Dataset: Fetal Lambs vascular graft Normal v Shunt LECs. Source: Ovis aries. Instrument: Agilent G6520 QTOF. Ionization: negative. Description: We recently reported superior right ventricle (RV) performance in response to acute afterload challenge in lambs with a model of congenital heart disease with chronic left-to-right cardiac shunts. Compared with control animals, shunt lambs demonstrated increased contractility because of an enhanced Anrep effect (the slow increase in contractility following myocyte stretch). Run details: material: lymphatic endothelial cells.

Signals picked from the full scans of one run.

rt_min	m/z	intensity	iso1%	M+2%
0.13	194.886	1.7e3	-	-
0.38	194.882	1.8e3	-	-
0.45	263.036	3.8e3	-	-
0.55	201.112	1.8e3	-	-
0.57	249.011	8.0e3	-	-
0.62	304.988	2.0e3	-	-
0.67	193.033	2.3e3	-	-
0.70	235.033	3.0e3	-	-
0.77	278.944	1.7e3	-	-
0.82	194.884	1.7e3	-	-
0.90	235.033	2.8e3	-	-
1.00	265.148	2.2e3	-	-
1.02	249.016	7.3e3	-	-
1.02	605.997	1.8e3	-	-
1.10	410.856	1.9e3	-	-
1.15	232.927	1.9e3	-	-
1.17	248.975	1.8e4	-	-
1.20	408.864	1.7e3	-	-
1.28	248.972	1.8e4	-	-
1.30	235.003	4.3e3	-	-
1.38	311.169	2.2e3	-	-
1.43	187.008	2.0e3	-	-
1.48	249.012	8.3e3	-	-
1.58	194.880	1.8e3	-	-
1.60	235.003	3.9e3	-	-
1.62	408.860	1.7e3	-	-
1.67	336.327	4.9e3	24	-
1.67	263.036	3.4e3	-	-
1.67	242.177	2.1e3	-	-
1.72	249.015	7.5e3	-	-
1.73	304.986	1.8e3	-	-
1.78	192.994	3.3e3	-	-
1.80	178.978	2.0e3	-	-
1.83	136.936	1.8e3	-	-
1.87	232.925	2.6e3	-	-
1.88	122.967	2.4e3	-	-
1.88	188.939	2.2e3	-	-
1.90	966.001	1.5e5	-	-
1.90	136.935	1.7e3	-	-
1.93	866.006	3.9e3	-	-
1.97	626.547	2.1e3	57	29
1.98	599.525	2.4e3	35	46
1.98	571.495	1.7e3	48	-
2.00	192.994	4.0e3	-	-
2.00	433.295	3.6e3	29	-
2.00	609.555	1.7e3	45	-
2.02	417.320	4.6e3	34	-
2.02	915.598	3.9e3	-	-
2.02	623.573	3.8e3	46	-
2.02	595.540	2.3e3	42	-
2.02	651.602	1.9e3	46	-
2.03	396.347	3.1e3	-	-
2.05	563.551	6.8e3	41	11
2.05	59.014	6.5e3	-	-
2.07	426.358	2.5e3	-	-
2.07	591.582	2.4e3	48	-
2.08	535.520	4.9e3	43	9
2.08	389.287	1.9e3	-	-
2.10	223.134	1.8e4	-	-
2.10	242.176	1.0e4	20	-
2.10	207.010	6.6e3	-	-
2.10	563.341	3.7e3	52	29
2.10	381.228	2.8e3	-	-
2.10	396.841	1.8e3	22	61
2.12	655.421	2.7e3	52	-
2.12	364.357	2.4e3	-	-
2.13	336.327	1.6e5	24	4
2.13	123.012	7.5e3	-	-
2.13	585.341	6.0e3	40	13
2.13	205.159	5.8e3	-	-
2.13	366.338	4.4e3	29	-
2.13	334.310	3.0e3	-	-
2.13	310.309	1.8e3	-	-
2.15	996.011	1.9e4	22	-
2.15	157.123	1.1e4	-	-
2.15	224.138	3.2e3	-	-
2.15	388.815	2.6e3	-	-
2.15	354.852	2.2e3	-	-
2.15	916.601	2.0e3	-	-
2.17	386.817	2.6e3	-	-
2.18	308.295	9.0e3	28	-
2.18	245.040	3.0e3	-	-
2.18	352.854	2.8e3	-	-
2.18	390.813	1.7e3	-	-
2.18	356.852	1.7e3	-	-
2.22	282.250	2.2e3	-	-
2.22	350.852	1.7e3	-	-
2.25	221.023	8.7e3	-	-
2.27	470.893	1.7e3	-	-
2.28	217.002	5.2e3	-	-
2.28	263.036	2.6e3	-	-
2.30	249.016	4.4e3	15	-
2.30	410.857	2.4e3	-	-
2.32	240.969	1.1e4	-	-
2.32	179.015	3.7e3	-	-
2.37	300.991	5.3e3	-	-
2.37	244.966	4.4e3	-	-
2.37	408.862	2.5e3	-	-
2.40	188.940	2.8e3	-	-
2.40	203.012	2.5e3	-	-
